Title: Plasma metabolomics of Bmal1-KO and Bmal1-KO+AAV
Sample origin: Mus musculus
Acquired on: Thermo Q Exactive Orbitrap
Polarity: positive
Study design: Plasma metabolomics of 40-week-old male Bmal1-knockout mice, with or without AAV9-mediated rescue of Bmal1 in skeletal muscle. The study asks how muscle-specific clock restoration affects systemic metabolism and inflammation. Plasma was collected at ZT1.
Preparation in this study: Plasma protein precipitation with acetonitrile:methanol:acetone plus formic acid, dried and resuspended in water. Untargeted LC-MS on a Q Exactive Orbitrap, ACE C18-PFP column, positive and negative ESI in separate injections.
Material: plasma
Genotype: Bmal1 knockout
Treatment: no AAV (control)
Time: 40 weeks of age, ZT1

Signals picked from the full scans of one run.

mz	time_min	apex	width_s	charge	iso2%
259.190	16.13	1.2e5	4	-	-
354.335	16.14	5.5e5	4	1	-
336.325	16.14	1.5e5	4	1	-
376.317	16.14	1.8e5	4	1	-
331.283	16.18	2.6e5	4	-	-
313.272	16.18	1.3e5	4	1	-
445.333	16.20	1.2e5	27	-	-
462.360	16.20	2.2e5	24	1	-
331.262	16.21	2.5e5	4	1	-
89.507	16.23	3.0e5	1	-	-
90.507	16.23	2.0e5	6	-	-
90.507	16.25	1.8e5	2	-	-
578.416	16.27	3.0e5	8	1	7
90.507	16.29	2.0e5	2	-	-
104.107	16.30	6.6e5	8	1	-
784.582	16.30	7.3e5	126	-	-
835.601	16.30	4.0e5	93	-	-
339.288	16.30	3.9e5	4	1	-
813.614	16.30	2.3e5	122	-	-
772.582	16.30	1.8e5	88	1	-
443.409	16.30	1.4e5	89	-	-
265.252	16.31	1.4e5	3	1	-
325.210	16.31	1.2e5	4	1	-
337.166	16.32	4.3e5	5	1	36
376.192	16.32	2.2e5	5	1	-
90.977	16.32	1.6e5	6	-	-
600.398	16.32	1.6e5	4	1	-
794.557	16.32	1.5e5	4	1	-
546.351	16.32	1.4e5	4	1	-
804.549	16.33	8.8e5	5	1	-
834.598	16.33	8.4e5	100	-	-
832.580	16.33	8.3e5	5	1	-
263.236	16.33	7.1e5	4	1	-
806.563	16.33	5.2e5	6	1	-
335.165	16.33	3.1e5	5	1	-
856.580	16.33	3.0e5	5	1	24
756.551	16.33	2.7e5	126	-	-
802.533	16.33	2.6e5	4	1	-
778.531	16.33	1.5e5	4	1	-
90.507	16.34	1.7e5	3	-	-
812.611	16.37	5.8e5	121	-	-
442.406	16.37	3.9e5	93	-	-
282.278	16.37	1.9e5	7	1	-
90.507	16.39	2.0e5	1	-	-
90.507	16.42	1.9e5	3	-	-
108.518	16.43	1.1e5	18	-	-
308.294	16.44	1.9e5	4	1	-
436.230	16.45	1.9e5	106	-	-
90.507	16.47	1.9e5	2	-	-
89.507	16.48	2.7e5	25	-	-
358.367	16.50	1.1e5	5	-	-
90.507	16.53	2.1e5	4	-	-
383.366	16.54	3.6e5	39	-	-
90.507	16.56	2.1e5	2	-	-
384.369	16.56	1.2e5	38	1	-
331.262	16.56	3.5e5	3	1	-
357.278	16.60	1.2e5	3	1	-
332.330	16.66	1.1e5	14	-	-
307.262	16.67	1.5e5	3	1	-
391.283	16.67	8.1e5	8	1	5
90.507	16.68	1.9e5	2	-	-
413.264	16.68	1.2e5	7	1	-
111.522	16.72	2.6e5	127	-	-
90.507	16.72	2.0e5	2	-	-
716.520	16.74	1.5e5	17	1	-
90.507	16.75	2.0e5	2	-	-
628.193	16.76	3.0e5	3	1	42
109.522	16.78	4.9e5	127	-	-
742.535	16.78	1.2e5	14	-	-
367.332	16.80	1.3e5	74	-	-
334.309	16.80	1.9e5	5	-	-
90.507	16.81	2.2e5	3	-	-
244.190	16.81	9.0e5	3	1	-
211.169	16.81	2.7e5	3	1	-
191.142	16.81	2.5e5	3	1	-
173.132	16.81	2.0e5	3	-	-
193.158	16.81	1.8e5	3	-	-
250.177	16.81	1.4e5	3	-	-
163.148	16.81	1.0e5	3	-	-
208.169	16.81	6.9e5	3	-	-
209.153	16.81	5.2e5	3	1	-
198.185	16.81	4.3e5	3	1	-
424.281	16.81	1.6e5	3	1	-
209.176	16.81	1.5e5	3	-	-
214.179	16.81	1.0e5	3	-	-
431.383	16.82	1.1e5	3	1	-
227.165	16.82	1.0e5	4	-	-
417.367	16.83	1.3e5	3	-	-
171.149	16.83	1.5e5	128	-	-
675.675	16.83	1.1e5	4	1	-
813.683	16.83	1.4e5	80	-	-
90.507	16.84	2.1e5	1	-	-
247.166	16.85	4.0e5	77	-	-
100.076	16.85	1.1e5	40	-	-
131.533	16.86	8.7e5	18	-	-
132.531	16.86	3.5e5	17	-	-
105.042	16.86	3.2e5	12	-	-
123.092	16.86	1.5e5	40	-	-
88.076	16.86	1.4e5	42	-	-
122.547	16.86	1.2e5	17	-	-
